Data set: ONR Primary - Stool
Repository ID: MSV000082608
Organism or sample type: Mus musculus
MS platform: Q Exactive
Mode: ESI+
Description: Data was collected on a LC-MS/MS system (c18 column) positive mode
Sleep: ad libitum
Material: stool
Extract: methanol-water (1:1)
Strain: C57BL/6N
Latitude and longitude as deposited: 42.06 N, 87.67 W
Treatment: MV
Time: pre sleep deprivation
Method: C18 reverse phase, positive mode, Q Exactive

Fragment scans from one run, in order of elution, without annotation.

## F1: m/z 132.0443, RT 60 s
56.965	6
71.929	4
71.952	1
72.937	100
72.960	7
73.938	1
86.096	55
89.940	3
90.903	7
90.948	45
91.054	3
99.003	2
105.070	3
107.950	4
108.958	6
113.964	50
115.054	2
117.057	7
122.019	5
123.079	1
125.961	5
132.044	7

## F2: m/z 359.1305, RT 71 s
70.065	9
75.986	6
84.081	11
183.099	100
359.129	15

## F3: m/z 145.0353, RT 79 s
56.965	2
57.034	2
61.011	4
62.930	5
71.050	2
71.952	1
78.997	1
84.081	1
84.960	42
97.007	8
98.060	2
98.097	4
102.970	6
104.009	2
109.101	1
115.045	1
118.065	4
120.980	1
121.966	23
122.019	100
126.037	1
145.034	1

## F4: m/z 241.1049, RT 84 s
70.065	8
108.045	8
123.033	6
126.054	8
181.047	11
238.907	7
241.104	100

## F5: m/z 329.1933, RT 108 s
70.065	8
107.049	34
110.071	6
172.133	18
329.193	100

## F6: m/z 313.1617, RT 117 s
62.962	4
70.066	10
84.081	10
110.072	6
148.023	5
313.163	100

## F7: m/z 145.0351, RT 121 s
62.929	3
78.997	3
84.960	29
97.008	8
98.096	1
99.044	1
102.970	4
104.009	2
117.070	3
118.065	5
120.981	1
121.966	17
122.019	100
145.036	1

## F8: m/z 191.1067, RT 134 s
67.054	9
79.054	8
93.069	10
105.070	8
107.086	13
119.086	11
129.070	9
131.085	100
133.064	32
135.080	8
145.101	50
146.060	15
147.081	10
149.096	10
155.086	10
162.055	34
163.060	11
163.075	9
163.112	24
167.977	11
173.096	42
191.104	85

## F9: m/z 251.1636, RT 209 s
67.055	29
79.054	21
81.034	67
81.070	50
91.054	26
93.070	34
95.049	33
95.085	31
105.070	34
107.085	27
109.065	18
109.101	27
119.085	26
121.065	25
131.085	54
133.101	25
145.101	25
187.148	36
205.159	26
215.143	23
233.153	60
251.161	100

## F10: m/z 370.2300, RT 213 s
69.070	2
70.065	2
81.070	3
84.081	3
86.096	2
97.102	2
101.957	2
101.990	2
113.058	2
149.096	2
167.070	2
222.170	2
245.116	2
351.213	3
352.247	2
353.101	2
370.227	100

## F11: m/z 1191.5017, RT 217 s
117.070	3
122.990	3
126.022	39
145.100	2
159.116	4
183.117	2
185.133	3
199.148	3
208.064	11
209.133	13
213.164	13
225.164	4
227.143	15
227.179	4
319.242	20
337.252	54
388.960	2
462.266	100
463.273	4
480.276	26
498.287	15

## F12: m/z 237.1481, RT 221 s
79.054	22
81.070	20
93.070	22
95.049	9
95.085	25
107.085	20
109.065	24
109.101	9
117.070	10
119.085	8
121.065	22
121.101	28
131.085	21
135.080	8
135.117	24
159.117	10
163.112	18
177.127	44
181.086	9
191.143	19
219.139	25
237.146	100

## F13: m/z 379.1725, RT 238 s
55.055	5
81.070	11
84.081	7
91.054	6
93.070	8
95.085	11
107.049	11
121.102	7
130.886	6
145.101	6
161.133	7
251.939	7
290.792	6
379.170	100

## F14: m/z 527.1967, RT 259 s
70.065	2
81.070	1
84.081	2
95.025	1
119.086	2
133.100	2
315.050	12
316.054	2
331.080	100
332.084	7
393.208	12
411.220	33
412.224	2
429.230	20
447.241	15
491.174	2
509.188	2
527.203	18

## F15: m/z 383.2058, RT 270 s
67.054	69
69.070	25
81.070	100
83.086	20
93.070	36
95.085	88
105.070	27
107.085	41
109.101	38
119.085	21
121.101	51
123.117	28
131.085	22
133.101	31
135.116	41
145.101	29
147.117	29
149.132	30
159.117	30
161.132	23
261.221	32
347.223	28

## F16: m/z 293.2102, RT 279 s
55.055	15
67.054	20
69.070	14
81.070	28
83.086	14
93.070	22
95.049	53
95.085	30
105.070	15
107.085	23
109.101	20
119.086	17
121.101	19
133.101	15
149.096	18
151.112	96
159.117	19
163.112	21
177.127	15
223.133	19
275.200	30
293.208	100

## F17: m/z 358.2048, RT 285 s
56.965	4
81.070	2
95.086	1
121.101	1
293.266	3
311.276	10
312.280	2
317.178	46
318.181	3
333.173	2
335.189	100
336.192	7
353.200	14
358.206	4

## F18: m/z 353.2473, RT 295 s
81.070	7
93.070	7
95.085	13
105.070	7
107.085	9
121.101	6
131.086	7
133.101	6
143.085	6
145.101	11
147.117	7
157.101	16
159.117	19
171.117	10
173.132	7
185.132	7
197.132	9
199.148	6
211.148	12
317.226	8
335.237	40
353.242	100

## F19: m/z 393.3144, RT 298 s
81.070	29
95.085	54
107.085	30
109.101	26
119.085	68
121.101	26
133.101	25
145.101	45
147.116	25
149.133	21
159.117	59
161.133	25
163.148	21
171.116	31
173.132	69
175.148	19
185.132	30
187.148	64
189.163	26
201.163	33
348.288	20
393.318	100

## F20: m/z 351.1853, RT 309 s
81.070	19
193.139	15
213.080	17
333.175	19
351.183	100

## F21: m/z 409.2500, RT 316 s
81.070	18
83.049	7
93.070	7
95.085	30
105.070	8
107.086	18
109.101	16
119.086	20
121.101	15
133.101	17
145.101	18
147.117	13
159.117	15
161.132	13
163.149	23
171.117	7
173.133	19
175.148	7
187.148	14
253.196	12
391.300	20
409.256	100

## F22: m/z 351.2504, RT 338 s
67.055	3
77.978	2
79.054	3
81.070	3
93.070	2
95.085	5
109.101	4
121.101	3
123.117	3
134.167	2
149.132	3
177.142	3
204.891	3
333.169	3
351.250	100

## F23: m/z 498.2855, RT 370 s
81.070	3
86.096	8
88.040	4
93.070	3
95.086	3
124.999	3
126.022	10
145.101	2
149.096	4
155.010	2
184.073	100
185.077	29
185.131	3
186.078	3
208.063	2
281.945	2
313.273	12
319.240	3
337.252	5
395.445	2
411.326	8
462.267	5

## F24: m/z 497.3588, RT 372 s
82.087	2
95.085	3
126.022	3
155.010	3
167.979	3
184.073	22
230.087	2
319.244	3
337.250	3
479.316	18
497.365	100

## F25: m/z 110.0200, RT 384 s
55.055	1
67.054	10
69.045	1
72.937	4
77.999	11
81.070	3
86.006	2
87.004	100
88.004	7
90.948	3
96.009	9
97.009	3

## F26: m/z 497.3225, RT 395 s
54.944	3
59.889	2
107.928	3
109.101	3
433.340	15
438.906	3
462.265	4
497.320	100

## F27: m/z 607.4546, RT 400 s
95.085	6
165.802	6
210.019	6
255.139	5
293.210	9
318.865	6
319.223	24
337.234	40
418.232	6
600.233	5
607.453	100

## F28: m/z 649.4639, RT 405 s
121.846	2
155.010	5
185.018	3
302.812	3
335.219	22
337.234	25
341.275	2
384.352	2
450.429	3
649.464	100

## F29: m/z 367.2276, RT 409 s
68.020	15
81.070	31
95.085	18
109.101	18
121.102	23
159.116	21
367.226	100

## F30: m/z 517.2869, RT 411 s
55.055	5
113.915	5
157.024	5
176.992	74
195.003	26
251.028	23
363.290	7
425.243	12
427.153	7
517.285	100

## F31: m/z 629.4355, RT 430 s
66.973	2
79.949	2
92.114	2
115.067	1
201.085	2
226.243	1
302.712	2
315.190	27
320.062	2
359.216	100
360.221	3
629.434	30

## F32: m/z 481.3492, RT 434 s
104.946	1
115.036	34
126.022	6
159.117	1
183.117	1
185.132	1
208.064	1
209.133	1
210.136	1
249.134	1
300.023	1
338.255	2
380.838	1
422.172	1
462.266	2
463.269	2
481.350	100

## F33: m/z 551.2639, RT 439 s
66.008	5
156.198	4
192.031	5
353.121	5
523.271	31
551.265	100

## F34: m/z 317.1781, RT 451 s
56.965	9
128.986	2
130.946	2
317.178	100

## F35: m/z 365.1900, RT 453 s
52.002	6
72.937	7
75.882	6
269.057	8
279.103	17
281.119	16
283.135	11
299.130	30
301.145	100
319.156	91
325.000	8

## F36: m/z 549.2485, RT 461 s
76.885	2
120.067	3
265.122	3
332.076	3
421.239	9
433.205	5
493.259	6
503.946	3
521.256	34
549.248	100

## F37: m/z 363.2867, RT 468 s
50.900	3
50.956	3
107.139	4
141.944	4
144.011	4
182.967	5
299.189	48
317.200	27
363.286	100

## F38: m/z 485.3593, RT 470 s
81.877	2
87.887	2
191.997	2
216.995	2
321.277	3
349.212	12
392.084	2
485.360	100

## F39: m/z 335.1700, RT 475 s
55.935	3
67.054	1
70.958	3
72.937	8
81.070	2
90.948	6
91.054	1
95.085	1
128.963	2
165.036	1
178.979	2
189.036	1
213.036	1
237.057	5
243.067	2
255.067	5
281.098	4
283.114	4
329.119	3
331.135	13
333.150	33
335.166	100

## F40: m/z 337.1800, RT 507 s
55.055	5
70.958	5
72.937	7
78.011	4
81.070	7
90.948	4
102.875	4
122.884	3
132.958	4
218.869	8
251.073	6
265.089	4
331.135	7
333.153	18
335.166	57
335.197	4
337.181	100

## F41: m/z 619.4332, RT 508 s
79.071	4
80.077	4
225.844	5
258.284	6
319.224	83
320.227	100
321.238	58
322.243	56
323.247	8
544.955	5
547.322	5

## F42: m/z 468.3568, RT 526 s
113.036	1
186.065	13
305.281	7
335.892	1
468.357	100

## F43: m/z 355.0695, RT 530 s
61.011	7
71.086	3
73.047	42
75.026	8
77.006	6
79.021	10
91.057	100
93.037	9
95.016	23
114.073	2
117.073	11
131.088	9
135.083	2
266.999	2
268.978	12
285.009	60
286.010	7
303.018	4
308.902	2
313.292	3
331.302	5
355.071	33

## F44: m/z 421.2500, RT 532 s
57.070	2
90.032	2
112.044	2
143.148	2
242.137	2
281.121	2
335.168	16
337.182	27
339.198	24
355.194	17
357.208	100
358.212	5
375.220	32
380.226	3

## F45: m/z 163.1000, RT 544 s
55.935	2
71.930	4
72.937	36
89.940	1
90.948	17
99.948	1
105.033	1
107.950	1
108.958	2
112.966	2
113.963	100
115.942	2
122.071	1
123.079	2
125.961	3
131.974	44
133.953	2
154.990	3
163.098	35

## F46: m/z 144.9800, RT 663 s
62.929	21
103.956	11
120.965	2
121.966	100
144.982	5

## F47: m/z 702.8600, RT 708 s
90.977	46
158.964	58
226.951	100
227.955	1
294.938	4
362.927	13
430.914	2
468.574	1

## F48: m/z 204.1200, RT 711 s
72.937	8
90.948	3
112.967	10
113.964	100
122.071	4
130.977	3
131.974	40
154.990	7
162.102	2
163.098	4
187.098	3

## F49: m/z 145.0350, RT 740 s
62.929	5
78.997	2
84.960	29
97.007	7
102.948	1
102.970	5
103.955	2
104.009	2
120.981	1
121.966	26
122.019	100
126.955	2
145.036	2
